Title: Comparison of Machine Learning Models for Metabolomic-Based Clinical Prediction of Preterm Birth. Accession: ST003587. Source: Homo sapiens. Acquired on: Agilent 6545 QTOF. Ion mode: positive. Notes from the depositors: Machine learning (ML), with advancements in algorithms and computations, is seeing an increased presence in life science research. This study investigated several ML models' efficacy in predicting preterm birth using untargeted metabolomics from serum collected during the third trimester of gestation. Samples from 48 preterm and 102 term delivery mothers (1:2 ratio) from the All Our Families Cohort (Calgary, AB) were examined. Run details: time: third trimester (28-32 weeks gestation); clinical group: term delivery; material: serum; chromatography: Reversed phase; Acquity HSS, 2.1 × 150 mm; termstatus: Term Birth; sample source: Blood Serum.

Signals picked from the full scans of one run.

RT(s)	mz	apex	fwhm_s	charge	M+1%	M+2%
328	223.168	1.7e3	4	-	-	-
328	221.078	5.7e2	4	-	-	-
329	279.119	1.7e3	8	-	-	-
329	359.008	1.1e3	3	-	-	-
329	227.161	6.3e2	3	-	-	-
329	608.375	6.0e2	5	-	-	-
329	386.240	6.1e2	3	-	-	-
330	383.129	1.9e3	4	1	16	-
330	191.067	2.1e3	5	-	-	-
330	391.033	7.7e2	3	-	-	-
330	314.119	1.1e3	3	-	-	-
330	123.080	9.7e2	4	-	-	-
331	273.168	1.8e3	3	1	23	-
331	309.166	1.2e3	8	1	28	-
331	125.541	9.2e2	4	-	-	-
331	287.145	5.9e2	11	-	-	-
331	227.125	1.8e3	4	-	-	-
331	233.075	1.7e3	3	-	-	-
331	134.546	1.7e3	3	-	-	-
331	491.244	1.1e3	3	-	-	-
331	171.101	8.4e2	4	-	-	-
331	139.006	7.5e2	4	-	-	-
331	497.307	7.0e2	5	-	-	-
331	211.094	2.3e3	5	-	-	-
331	227.059	1.6e3	3	-	-	-
331	180.033	6.4e2	3	-	-	-
332	309.130	2.5e3	3	-	-	-
332	329.120	1.4e3	4	-	-	-
332	567.333	1.3e3	7	-	-	-
332	345.187	8.7e2	5	-	-	-
332	215.127	7.3e2	5	-	-	-
333	271.151	3.4e3	10	1	14	-
333	453.184	1.3e3	4	-	-	-
334	415.156	1.6e3	4	1	20	-
334	375.197	8.8e2	9	-	-	-
335	241.104	1.0e3	5	-	-	-
335	101.059	6.3e2	7	-	-	-
335	262.986	6.3e2	4	-	-	-
335	235.153	6.2e2	7	-	-	-
335	208.034	1.6e3	4	-	-	-
335	283.151	1.5e3	17	-	-	-
335	223.130	1.4e3	10	-	-	-
335	206.114	9.5e2	3	-	-	-
335	231.170	7.7e2	3	-	-	-
335	234.993	5.8e2	4	-	-	-
336	241.068	4.2e3	3	1	9	-
336	202.017	2.5e3	4	-	-	-
336	197.115	1.7e3	4	-	-	-
336	355.135	1.0e3	4	-	-	-
336	217.989	9.3e2	4	-	-	-
336	450.273	1.1e3	9	-	-	-
336	427.156	9.0e2	4	-	-	-
336	329.156	1.2e3	12	-	-	-
336	331.150	9.6e2	3	-	-	-
336	563.198	7.3e2	5	-	-	-
336	179.046	6.5e2	3	-	-	-
337	281.098	1.1e3	4	-	-	-
337	237.109	1.1e3	6	-	-	-
337	173.080	1.4e3	3	-	-	-
337	285.166	2.9e3	3	1	14	-
337	249.109	2.1e3	10	-	-	-
337	611.359	8.7e2	6	-	-	-
337	535.270	6.3e2	3	-	-	-
338	221.077	2.3e3	4	-	-	-
338	271.114	1.6e3	4	-	-	-
338	209.201	1.2e3	8	-	-	-
338	351.109	6.5e2	3	-	-	-
338	319.150	1.1e3	3	-	-	-
338	275.079	2.9e3	3	1	11	-
338	208.130	1.8e3	9	-	-	-
338	99.080	1.3e3	4	-	-	-
338	172.028	1.2e3	3	-	-	-
338	217.080	9.4e2	5	-	-	-
338	235.093	7.5e2	7	-	-	-
338	109.101	6.8e2	8	-	-	-
339	131.001	3.0e3	4	-	-	-
339	213.110	2.8e3	5	-	-	-
339	210.101	2.4e3	3	2	22	-
339	135.554	2.0e3	3	-	-	-
339	292.069	1.3e3	3	-	-	-
339	191.128	1.1e3	3	-	-	-
339	188.000	7.6e2	4	-	-	-
339	71.085	6.8e2	3	-	-	-
339	167.118	1.9e3	5	-	-	-
339	265.140	1.3e3	8	-	-	-
339	186.221	1.3e3	4	-	-	-
339	307.150	9.8e2	10	-	-	-
340	275.101	2.2e3	3	-	-	-
340	459.182	6.6e2	7	-	-	-
340	303.119	9.0e2	4	-	-	-
340	234.112	8.8e2	4	-	-	-
340	419.223	1.0e3	8	-	-	-
340	235.130	7.5e2	4	-	-	-
341	177.088	1.5e3	4	-	-	-
341	201.059	1.1e3	4	-	-	-
341	128.107	1.6e3	3	-	-	-
341	267.119	1.5e3	13	-	-	-
341	205.083	1.1e3	5	-	-	-
341	407.127	7.8e2	3	-	-	-
342	220.130	4.2e3	3	1	15	-
342	198.149	1.1e3	3	-	-	-
342	363.163	6.0e2	3	-	-	-
343	239.124	1.3e3	5	-	-	-
343	199.094	7.1e2	8	-	-	-
343	207.158	2.8e3	3	-	-	-
343	233.200	8.1e2	5	-	-	-
344	209.153	9.3e2	3	-	-	-
344	333.143	2.1e3	3	1	16	-
344	287.145	1.7e3	4	-	-	-
344	192.065	8.2e2	4	-	-	-
345	176.070	9.3e2	4	-	-	-
345	210.149	7.2e2	3	-	-	-
345	267.156	6.9e2	6	-	-	-
345	130.064	6.4e2	4	-	-	-
345	228.159	3.7e3	3	-	-	-
346	489.161	7.3e2	9	-	-	-
346	253.140	1.5e3	4	-	-	-
346	245.174	1.3e3	3	-	-	-
346	397.145	1.2e3	6	-	-	-
346	463.249	9.2e2	11	-	-	-
346	224.126	7.1e2	4	-	-	-
346	155.046	6.5e2	3	-	-	-
346	471.181	6.3e2	3	-	-	-
347	310.200	9.3e2	6	-	-	-
347	355.125	7.1e2	4	-	-	-
347	98.984	2.9e3	3	-	-	-
347	210.112	1.7e3	3	-	-	-
347	311.109	8.3e2	5	-	-	-
347	246.094	7.2e2	3	-	-	-
348	343.135	1.9e3	3	-	-	-
348	537.323	3.3e3	7	1	24	-
348	238.141	2.0e3	4	-	-	-
348	309.130	1.5e3	3	-	-	-
348	241.140	6.3e2	15	-	-	-
349	301.161	8.4e2	11	-	-	-
349	207.098	2.7e3	9	-	-	-
349	300.215	8.6e2	3	-	-	-
349	274.140	7.5e2	4	-	-	-
349	359.008	1.1e3	4	-	-	-
350	249.109	2.4e3	5	1	15	-
350	200.127	1.3e3	4	-	-	-
350	269.099	6.2e2	6	-	-	-
350	206.115	6.2e2	4	-	-	-
350	239.088	3.1e3	11	1	13	-
350	235.092	2.1e3	6	-	-	-
350	251.088	8.5e2	11	-	-	-
350	86.517	8.4e2	5	-	-	-
350	377.046	6.4e2	6	-	-	-
351	172.028	4.4e3	5	-	-	-
351	482.189	3.9e3	3	1	17	-
351	247.085	2.7e3	3	-	-	-
351	188.000	2.6e3	5	-	-	-
351	71.085	2.6e3	5	-	-	-
351	161.064	1.9e3	6	-	-	-
351	405.205	1.8e3	3	1	19	-
351	202.112	1.6e3	3	2	32	-
351	212.097	1.4e3	3	-	-	-
351	290.044	1.0e3	6	-	-	-
351	229.075	9.7e2	4	-	-	-
351	337.093	9.2e2	3	-	-	-
351	321.122	8.9e2	3	-	-	-
351	297.171	8.5e2	3	2	55	-
351	425.212	8.2e2	3	-	-	-
351	223.049	7.8e2	3	-	-	-
351	297.061	7.1e2	4	-	-	-
351	291.051	6.7e2	4	-	-	-
351	263.125	6.4e2	3	-	-	-
351	292.069	4.3e3	5	1	9	-
351	205.082	3.0e3	3	1	17	-
351	191.128	2.7e3	3	1	11	-
351	434.158	2.5e3	3	1	26	-
351	218.087	1.5e3	3	2	18	-
351	281.097	1.4e3	4	-	-	-
351	343.066	1.0e3	4	-	-	-
351	419.194	9.2e2	3	-	-	-
351	507.275	8.2e2	9	-	-	-
351	225.109	7.8e2	5	-	-	-
351	327.141	6.2e2	7	-	-	-
351	219.098	1.9e3	3	-	-	-
351	155.038	1.4e3	4	-	-	-
351	112.990	1.0e3	6	-	-	-
351	156.067	8.9e2	4	-	-	-
351	156.050	6.6e2	5	-	-	-
351	360.056	6.4e2	6	-	-	-
351	190.000	5.7e2	4	-	-	-
352	144.138	9.0e2	5	-	-	-
352	295.114	8.0e2	4	-	-	-
352	294.166	3.9e3	3	1	15	-
352	375.233	2.4e3	8	-	-	-
352	136.056	1.4e3	5	-	-	-
352	203.066	1.1e3	3	-	-	-
352	237.109	1.1e3	8	-	-	-
352	291.119	7.3e2	6	-	-	-
352	582.352	6.1e2	8	-	-	-
352	254.135	5.9e2	3	-	-	-
352	329.192	9.4e2	6	-	-	-
353	351.134	1.1e3	4	-	-	-
353	241.104	9.1e2	6	-	-	-
353	581.348	2.2e3	8	-	-	-
353	283.151	1.1e3	4	-	-	-
